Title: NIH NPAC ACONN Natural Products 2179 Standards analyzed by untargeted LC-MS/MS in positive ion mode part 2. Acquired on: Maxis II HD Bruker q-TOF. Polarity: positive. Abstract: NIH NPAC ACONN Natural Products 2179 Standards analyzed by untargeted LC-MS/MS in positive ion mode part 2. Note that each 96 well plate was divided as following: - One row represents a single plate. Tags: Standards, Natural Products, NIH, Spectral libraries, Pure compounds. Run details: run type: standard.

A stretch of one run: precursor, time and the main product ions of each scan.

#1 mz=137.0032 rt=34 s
77.988  0.347
78.987  0.108
86.004  0.292
86.993  1.000
95.008  0.933
95.998  0.764
97.003  0.319
104.015  0.448
109.987  0.095
125.009  0.126

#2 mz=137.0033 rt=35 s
77.988  0.083
86.004  0.135
86.993  0.454
87.928  0.057
87.994  0.107
95.009  1.000
96.000  0.343
97.004  0.068
104.014  0.212
116.006  0.146

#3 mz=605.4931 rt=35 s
137.924  0.127
152.947  0.595
155.934  0.223
170.959  1.000
188.968  0.298
545.488  0.919
545.990  0.207
546.492  0.107
565.965  0.137
575.493  0.160

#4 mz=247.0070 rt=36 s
125.001  0.243
143.011  0.531
143.984  0.365
153.894  0.265
159.007  1.000
168.918  0.147
168.993  0.292
171.903  0.218
186.929  0.318
187.003  0.678

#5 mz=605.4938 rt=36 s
152.947  0.528
155.935  0.237
170.958  1.000
188.968  0.172
247.936  0.134
536.486  0.129
545.488  0.763
545.989  0.155
546.490  0.120
575.493  0.149

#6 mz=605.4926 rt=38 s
137.923  0.118
152.947  0.671
155.934  0.167
170.957  1.000
188.969  0.235
247.932  0.125
545.488  0.894
545.995  0.245
565.959  0.109
575.488  0.169

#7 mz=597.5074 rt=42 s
152.943  0.086
170.957  0.284
472.482  0.082
519.491  0.305
528.495  1.000
529.002  0.191
537.494  0.191
538.515  0.081
565.971  0.125
566.956  0.099

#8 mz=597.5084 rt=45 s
154.988  0.197
172.995  0.107
451.499  0.262
490.501  0.105
507.493  0.128
519.490  0.315
528.501  1.000
528.982  0.135
537.515  0.176
565.969  0.220

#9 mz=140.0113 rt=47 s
78.997  0.348
90.989  0.079
93.976  0.081
96.954  0.115
97.008  1.000
99.001  0.241
106.954  0.097
122.989  0.107
124.966  0.117
125.973  0.291

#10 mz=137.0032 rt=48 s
76.999  0.228
77.987  0.352
78.990  0.155
86.003  0.223
86.993  0.550
95.011  0.934
95.998  1.000
104.012  0.320
105.009  0.132
116.006  0.207

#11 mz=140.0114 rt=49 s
78.996  0.372
80.947  0.187
80.994  0.163
90.982  0.219
97.008  1.000
99.003  0.746
110.009  0.257
117.013  0.155
122.969  0.191
124.965  0.441

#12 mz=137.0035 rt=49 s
77.989  0.239
86.004  0.237
86.993  0.712
90.949  0.060
94.985  0.098
95.008  1.000
96.000  0.542
102.953  0.090
104.013  0.470
116.005  0.103

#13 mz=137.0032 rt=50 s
76.998  0.198
77.988  0.315
86.004  0.438
86.993  1.000
87.925  0.086
95.008  0.965
95.998  0.629
97.003  0.154
104.014  0.406
105.007  0.071

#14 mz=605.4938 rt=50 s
137.923  0.178
152.948  0.504
155.934  0.260
170.958  1.000
188.968  0.161
536.484  0.123
545.490  0.965
545.985  0.243
565.968  0.142
575.492  0.300

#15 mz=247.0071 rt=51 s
125.001  0.230
140.996  0.194
143.012  0.531
143.983  0.297
153.895  0.321
159.007  1.000
168.992  0.317
171.906  0.386
186.928  0.350
187.003  0.635

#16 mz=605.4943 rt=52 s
137.924  0.121
152.948  0.367
155.932  0.084
170.958  1.000
188.968  0.192
536.486  0.117
545.491  0.794
545.989  0.203
546.490  0.124
575.487  0.086

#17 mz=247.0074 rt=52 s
125.001  0.357
143.013  0.731
143.983  0.480
153.895  0.290
159.008  1.000
168.918  0.215
168.991  0.363
171.904  0.286
186.929  0.491
187.003  0.747

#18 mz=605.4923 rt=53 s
137.924  0.128
152.946  0.363
155.934  0.133
170.957  1.000
188.969  0.132
321.932  0.118
545.487  0.873
545.990  0.176
565.968  0.114
575.492  0.210

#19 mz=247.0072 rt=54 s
125.000  0.318
140.997  0.348
143.012  0.699
143.984  0.315
159.007  1.000
168.918  0.271
168.990  0.375
171.904  0.408
186.928  0.406
187.003  0.990

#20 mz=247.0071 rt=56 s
90.903  0.155
140.996  0.189
143.012  0.451
143.984  0.358
153.895  0.160
159.008  1.000
168.991  0.175
171.905  0.218
186.929  0.546
187.003  0.384

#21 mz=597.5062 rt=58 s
395.483  0.166
451.496  0.188
498.484  0.193
507.502  0.232
516.501  0.130
519.489  0.529
528.496  1.000
529.002  0.398
529.499  0.216
540.019  0.124

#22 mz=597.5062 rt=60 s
136.979  0.115
154.987  0.146
170.958  0.193
498.494  0.235
499.006  0.099
507.504  0.217
519.497  0.356
528.496  1.000
528.993  0.133
565.972  0.121

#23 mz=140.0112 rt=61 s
78.997  0.260
79.020  0.190
88.992  0.182
97.006  1.000
110.932  0.135
117.013  0.167
119.014  0.172
122.966  0.145
124.966  0.245
127.953  0.175

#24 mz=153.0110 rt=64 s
78.997  0.413
79.021  0.159
97.008  1.000
101.013  0.476
104.958  0.159
110.020  0.241
118.018  0.207
123.009  0.208
140.980  0.176
141.017  0.346

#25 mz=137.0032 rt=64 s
76.998  0.127
77.988  0.375
86.003  0.310
86.992  0.778
95.009  1.000
95.997  0.729
97.006  0.144
99.011  0.080
104.014  0.569
107.000  0.093

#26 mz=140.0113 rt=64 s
78.996  0.734
79.022  0.478
88.991  0.300
97.007  0.836
99.003  1.000
108.997  0.367
110.008  0.475
124.964  0.395
125.969  0.211
127.003  0.314

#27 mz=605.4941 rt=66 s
152.948  0.533
155.933  0.151
168.965  0.136
170.958  1.000
172.957  0.105
188.968  0.277
545.486  0.865
545.990  0.281
566.497  0.112
575.489  0.185

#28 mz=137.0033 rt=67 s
77.987  0.118
86.002  0.176
86.993  0.813
95.009  1.000
95.998  0.590
97.002  0.104
104.014  0.563
105.009  0.071
107.005  0.089
116.006  0.197

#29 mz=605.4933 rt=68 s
137.923  0.119
152.947  0.575
155.933  0.175
170.958  1.000
188.971  0.232
321.930  0.099
545.488  0.803
545.995  0.307
565.969  0.107
575.491  0.177

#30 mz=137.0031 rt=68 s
77.000  0.109
77.986  0.215
86.003  0.350
86.993  0.540
95.009  0.678
95.998  1.000
104.014  0.464
116.005  0.165
118.991  0.084
125.010  0.093

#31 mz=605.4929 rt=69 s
152.947  0.530
155.934  0.220
170.957  1.000
188.968  0.170
247.932  0.112
536.485  0.153
545.487  0.891
545.989  0.446
566.485  0.163
575.489  0.117

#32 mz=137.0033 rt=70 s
76.988  0.114
77.988  0.283
86.005  0.239
86.993  1.000
95.008  0.751
95.998  0.562
99.005  0.115
104.015  0.559
116.008  0.112
116.995  0.115

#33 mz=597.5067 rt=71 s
170.954  0.197
172.998  0.126
507.501  0.350
519.496  0.343
519.992  0.138
528.499  1.000
529.001  0.154
537.473  0.106
537.504  0.174
565.959  0.126

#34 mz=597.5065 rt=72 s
170.960  0.196
174.191  0.120
442.484  0.109
519.491  0.355
528.497  1.000
528.996  0.224
537.502  0.411
537.998  0.105
545.480  0.173
545.993  0.159

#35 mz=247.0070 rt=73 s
125.001  0.442
140.996  0.267
143.012  0.579
143.984  0.353
153.894  0.338
159.007  1.000
168.991  0.319
171.904  0.306
186.928  0.425
187.000  0.582

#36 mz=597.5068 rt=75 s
152.946  0.110
172.999  0.145
395.483  0.112
498.489  0.143
507.490  0.141
519.496  0.302
519.996  0.125
528.492  1.000
529.004  0.237
537.496  0.217

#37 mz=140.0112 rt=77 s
78.996  0.173
80.996  0.097
96.005  0.104
97.007  1.000
99.003  0.590
100.997  0.083
105.964  0.084
117.011  0.205
122.970  0.243
124.963  0.128

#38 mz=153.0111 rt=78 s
78.996  0.378
97.008  1.000
101.013  0.332
104.998  0.114
110.019  0.278
118.017  0.144
120.990  0.084
123.008  0.270
140.979  0.245
141.019  0.222

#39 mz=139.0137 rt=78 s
78.993  0.476
79.020  0.085
97.008  1.000
101.990  0.067
104.955  0.138
108.992  0.158
115.020  0.146
118.015  0.141
122.968  0.226
123.976  0.084

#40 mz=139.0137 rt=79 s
78.996  0.717
79.022  0.163
87.958  0.073
88.989  0.075
97.006  1.000
109.005  0.107
122.937  0.078
122.969  0.250
123.967  0.206
125.962  0.109

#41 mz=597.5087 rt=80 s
154.990  0.105
170.956  0.173
247.940  0.112
498.491  0.144
507.501  0.184
519.490  0.435
519.994  0.098
528.498  1.000
529.003  0.209
537.509  0.282

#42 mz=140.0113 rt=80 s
78.960  0.119
78.996  0.137
80.012  0.075
88.993  0.424
90.976  0.085
97.008  1.000
99.005  0.476
124.964  0.391
125.972  0.140
134.981  0.091

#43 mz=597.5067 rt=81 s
172.994  0.080
395.485  0.090
451.495  0.091
499.010  0.075
519.491  0.334
528.501  1.000
529.002  0.267
529.495  0.076
537.498  0.191
545.949  0.095

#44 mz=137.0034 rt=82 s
77.988  0.202
86.003  0.146
86.992  0.710
95.008  1.000
96.000  0.848
99.004  0.122
104.013  0.293
109.987  0.067
113.039  0.100
116.006  0.274

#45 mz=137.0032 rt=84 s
69.954  0.077
77.986  0.396
86.003  0.171
86.993  0.670
91.986  0.089
95.008  1.000
95.998  0.604
97.005  0.223
104.012  0.468
125.010  0.080

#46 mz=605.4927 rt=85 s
152.947  0.273
155.934  0.186
170.958  1.000
173.944  0.105
188.967  0.125
545.489  0.625
545.991  0.155
546.485  0.117
565.967  0.091
575.492  0.184

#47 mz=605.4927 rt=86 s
137.924  0.100
152.947  0.536
155.936  0.198
170.957  1.000
172.954  0.090
188.967  0.215
536.476  0.122
545.491  0.833
545.983  0.189
575.490  0.266

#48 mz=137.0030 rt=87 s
77.988  0.183
86.003  0.222
86.993  0.472
87.998  0.099
95.009  1.000
95.999  0.558
97.006  0.055
104.014  0.293
116.006  0.193
120.964  0.071

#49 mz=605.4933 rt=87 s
150.954  0.108
152.948  0.357
155.934  0.199
170.958  0.931
188.967  0.203
247.927  0.172
545.489  1.000
545.990  0.219
565.959  0.101
575.489  0.103

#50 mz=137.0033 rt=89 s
76.995  0.092
77.983  0.101
79.022  0.081
86.992  0.594
87.115  0.090
95.009  0.899
95.999  1.000
97.005  0.116
104.016  0.344
108.012  0.138

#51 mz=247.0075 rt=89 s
140.997  0.103
143.012  0.454
143.984  0.274
153.892  0.130
159.007  1.000
168.916  0.178
168.992  0.304
171.906  0.239
186.927  0.275
187.001  0.985

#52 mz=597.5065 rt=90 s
170.957  0.284
172.998  0.126
395.476  0.115
442.763  0.133
453.948  0.110
519.489  0.304
520.001  0.141
528.496  1.000
528.994  0.105
537.502  0.328

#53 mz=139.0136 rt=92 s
77.986  0.068
78.998  0.273
79.020  0.148
90.977  0.061
97.007  1.000
99.003  0.099
109.010  0.108
118.016  0.169
120.958  0.063
122.967  0.080

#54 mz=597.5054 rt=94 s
136.975  0.142
154.984  0.115
170.956  0.171
256.964  0.104
451.501  0.242
519.489  0.332
519.993  0.137
528.497  1.000
528.988  0.353
537.509  0.218

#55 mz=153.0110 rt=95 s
78.995  0.263
97.007  1.000
101.014  0.285
108.991  0.190
110.018  0.119
118.017  0.125
123.007  0.198
138.998  0.113
140.980  0.314
141.016  0.231

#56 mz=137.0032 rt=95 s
77.987  0.297
86.992  0.731
88.000  0.163
90.010  0.138
95.008  1.000
95.998  0.911
97.007  0.191
104.014  0.423
116.002  0.213
125.011  0.169

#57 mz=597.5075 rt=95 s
154.983  0.138
172.993  0.105
395.483  0.238
453.961  0.141
519.490  0.693
519.998  0.165
528.499  1.000
537.504  0.173
545.955  0.093
566.975  0.118

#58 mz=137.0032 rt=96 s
77.001  0.090
77.989  0.348
86.004  0.213
86.993  0.830
94.071  0.074
95.009  1.000
95.999  0.836
104.014  0.208
105.015  0.085
107.995  0.088

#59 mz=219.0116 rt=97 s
97.006  0.089
122.985  0.090
134.954  0.173
140.997  0.215
142.961  0.061
143.933  0.059
143.984  0.596
158.953  0.074
159.009  1.000
219.009  0.107

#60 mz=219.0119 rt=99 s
96.997  0.081
99.003  0.096
125.957  0.048
125.972  0.079
134.957  0.102
140.994  0.162
143.986  0.129
152.965  0.078
158.954  0.070
159.007  1.000

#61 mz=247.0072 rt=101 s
125.000  0.189
143.012  0.625
143.981  0.231
153.895  0.197
159.008  1.000
168.916  0.232
168.992  0.492
171.905  0.363
186.928  0.586
187.001  0.594

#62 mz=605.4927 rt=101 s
152.947  0.326
155.933  0.156
170.957  1.000
173.944  0.080
489.477  0.089
544.487  0.093
545.492  0.529
545.988  0.304
546.487  0.084
565.987  0.102

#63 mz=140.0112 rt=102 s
78.966  0.158
78.996  0.424
80.004  0.166
88.994  0.169
97.007  1.000
99.002  0.850
117.015  0.154
124.962  0.231
125.977  0.236
131.139  0.132

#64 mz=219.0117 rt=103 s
97.009  0.095
99.000  0.130
134.957  0.202
140.998  0.135
143.983  0.646
158.934  0.085
158.956  0.145
159.008  1.000
201.000  0.142
219.013  0.098

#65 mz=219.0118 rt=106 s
78.997  0.053
97.005  0.077
99.004  0.163
125.972  0.088
143.983  0.306
158.958  0.115
159.008  1.000
160.011  0.049
176.976  0.049
219.013  0.110

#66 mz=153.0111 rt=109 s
78.997  0.420
97.007  1.000
104.960  0.125
104.996  0.167
108.988  0.117
110.019  0.396
123.008  0.393
132.016  0.116
140.980  0.449
141.016  0.316

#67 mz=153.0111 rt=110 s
78.997  0.372
97.008  1.000
101.012  0.511
108.990  0.203
109.011  0.241
110.019  0.308
122.972  0.225
123.009  0.488
140.980  0.414
141.017  0.759

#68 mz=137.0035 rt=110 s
77.986  0.270
86.993  0.759
95.009  1.000
95.999  0.524
97.006  0.068
99.006  0.062
103.984  0.051
104.013  0.194
108.009  0.083
116.005  0.124

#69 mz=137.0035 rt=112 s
77.986  0.105
86.004  0.287
86.993  1.000
88.000  0.121
95.009  0.882
95.999  0.762
96.998  0.090
99.999  0.075
104.014  0.498
116.005  0.153

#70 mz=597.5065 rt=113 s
154.985  0.096
395.488  0.218
498.498  0.169
507.502  0.105
519.495  0.302
528.498  1.000
529.003  0.310
529.500  0.087
537.505  0.143
565.975  0.107

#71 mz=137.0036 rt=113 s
77.988  0.212
86.004  0.534
86.992  0.750
87.994  0.092
95.009  1.000
95.999  0.492
97.007  0.090
102.954  0.094
104.014  0.370
116.006  0.180

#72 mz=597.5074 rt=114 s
321.940  0.125
451.496  0.088
507.491  0.140
519.489  0.175
528.493  1.000
528.998  0.230
537.506  0.110
538.002  0.085
545.502  0.097
565.963  0.088

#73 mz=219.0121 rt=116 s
99.004  0.084
125.972  0.092
140.995  0.178
143.983  0.435
152.968  0.074
158.954  0.104
159.007  1.000
161.993  0.073
177.017  0.071
219.012  0.175

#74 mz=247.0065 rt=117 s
125.003  0.168
143.012  0.815
143.984  0.471
153.893  0.212
159.006  1.000
168.918  0.346
168.993  0.397
171.904  0.338
186.928  0.753
187.001  0.831

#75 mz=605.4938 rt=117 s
152.947  0.426
155.933  0.160
170.959  1.000
173.945  0.181
188.971  0.227
489.483  0.117
545.487  0.706
565.958  0.129
575.495  0.215
575.992  0.106

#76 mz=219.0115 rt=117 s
79.026  0.069
99.003  0.076
125.022  0.050
125.971  0.092
140.998  0.128
143.985  0.323
145.976  0.047
158.955  0.195
159.008  1.000
163.120  0.040

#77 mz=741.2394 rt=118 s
217.031  0.065
284.040  0.070
286.023  0.043
351.030  0.048
398.090  0.051
455.108  0.057
489.677  0.052
569.146  0.105
713.228  0.043
741.240  1.000

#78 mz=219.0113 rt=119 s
97.007  0.145
123.985  0.038
125.971  0.037
134.953  0.066
140.996  0.044
141.988  0.048
143.981  0.175
145.979  0.039
158.950  0.073
159.008  1.000

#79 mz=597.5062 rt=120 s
95.007  0.088
152.949  0.103
247.933  0.159
321.932  0.080
340.917  0.081
507.500  0.075
519.498  0.463
528.500  1.000
528.987  0.087
566.937  0.073

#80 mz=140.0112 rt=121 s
78.997  0.844
79.025  0.214
96.986  0.175
97.008  0.851
99.002  1.000
102.998  0.214
107.962  0.180
122.972  0.334
124.966  0.461
134.963  0.285

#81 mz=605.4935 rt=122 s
137.923  0.186
152.948  0.383
155.936  0.127
170.958  1.000
188.968  0.180
247.939  0.118
489.482  0.092
545.488  0.658
545.994  0.157
566.488  0.094

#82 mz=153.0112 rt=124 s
78.997  0.462
97.007  1.000
101.014  0.145
104.994  0.152
110.018  0.139
118.016  0.171
123.009  0.297
125.957  0.080
140.980  0.286
141.018  0.379

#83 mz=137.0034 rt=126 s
77.990  0.128
86.002  0.118
86.994  0.559
95.010  1.000
95.998  0.592
97.004  0.197
104.015  0.331
116.005  0.156
120.961  0.061
125.011  0.099

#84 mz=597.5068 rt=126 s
136.974  0.130
170.961  0.091
442.477  0.142
451.489  0.105
472.488  0.115
519.490  0.253
528.498  1.000
528.997  0.170
529.476  0.166
537.491  0.126

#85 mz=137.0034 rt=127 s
77.988  0.157
86.003  0.300
86.993  0.507
88.000  0.172
95.009  1.000
95.998  0.642
97.009  0.094
104.015  0.305
116.005  0.077
125.011  0.102

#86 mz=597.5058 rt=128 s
136.973  0.093
154.984  0.167
451.995  0.080
519.495  0.253
528.499  1.000
529.004  0.360
529.244  0.090
529.496  0.137
537.508  0.139
565.968  0.145

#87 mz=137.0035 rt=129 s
77.988  0.219
86.004  0.177
86.993  0.660
87.932  0.048
95.008  1.000
95.980  0.088
95.998  0.594
97.006  0.163
104.016  0.341
116.005  0.214

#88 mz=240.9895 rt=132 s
84.959  1.000
88.939  0.048
102.970  0.225
118.022  0.048
134.981  0.104
161.070  0.049
162.973  0.232
165.964  0.061
180.986  0.346
198.996  0.150

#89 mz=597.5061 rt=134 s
154.989  0.124
172.995  0.076
442.487  0.093
453.948  0.096
498.507  0.089
519.500  0.144
528.498  1.000
529.004  0.090
537.499  0.159
565.962  0.129

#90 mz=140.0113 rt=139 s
78.997  0.300
80.990  0.138
90.988  0.149
97.007  1.000
99.003  0.280
99.021  0.082
106.953  0.109
108.010  0.087
124.969  0.077
125.970  0.109

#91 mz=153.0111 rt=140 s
78.997  0.684
97.008  1.000
101.011  0.136
108.989  0.172
109.012  0.117
110.019  0.243
123.008  0.355
140.981  0.190
141.017  0.237
141.986  0.203

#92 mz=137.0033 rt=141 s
77.988  0.243
86.002  0.443
86.992  0.613
95.009  1.000
95.998  0.684
99.005  0.077
104.013  0.377
107.993  0.076
116.005  0.163
125.011  0.191

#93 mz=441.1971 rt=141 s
79.020  0.560
105.069  0.320
155.083  0.201
180.097  0.173
235.148  0.211
281.157  0.453
299.163  0.189
309.149  0.646
327.162  1.000
328.164  0.268

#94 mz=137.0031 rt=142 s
77.988  0.408
86.004  0.371
86.993  0.944
87.999  0.102
95.010  1.000
95.998  0.695
104.014  0.457
107.007  0.061
116.006  0.176
125.010  0.083

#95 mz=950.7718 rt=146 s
226.088  0.168
254.081  1.000
276.065  0.519
291.067  0.303
311.103  0.259
328.049  0.212
333.086  0.199
346.063  0.818
400.097  0.653
563.117  0.398

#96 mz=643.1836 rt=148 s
158.083  0.063
211.048  0.081
254.083  0.063
276.065  1.000
277.067  0.189
294.076  0.128
333.081  0.095
346.066  0.070
509.753  0.071
534.342  0.066

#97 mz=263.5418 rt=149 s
79.019  1.000
158.956  0.792
159.953  0.245
164.023  0.268
165.071  0.305
173.033  0.229
190.062  0.282
202.968  0.232
204.038  0.232
236.028  0.250

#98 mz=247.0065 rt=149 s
90.903  0.187
143.011  0.407
143.982  0.273
153.893  0.323
159.007  1.000
168.916  0.239
168.991  0.300
171.904  0.488
186.929  0.524
187.002  0.685

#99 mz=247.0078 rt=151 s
90.903  0.498
125.001  0.359
143.012  0.540
143.984  0.332
153.894  0.387
159.008  1.000
168.917  0.485
171.903  0.540
186.929  0.934
187.002  0.540

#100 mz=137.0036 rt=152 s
77.988  0.134
86.004  0.460
86.992  0.438
95.010  0.723
95.998  1.000
104.014  0.371
108.012  0.072
109.989  0.074
116.005  0.195
125.010  0.086
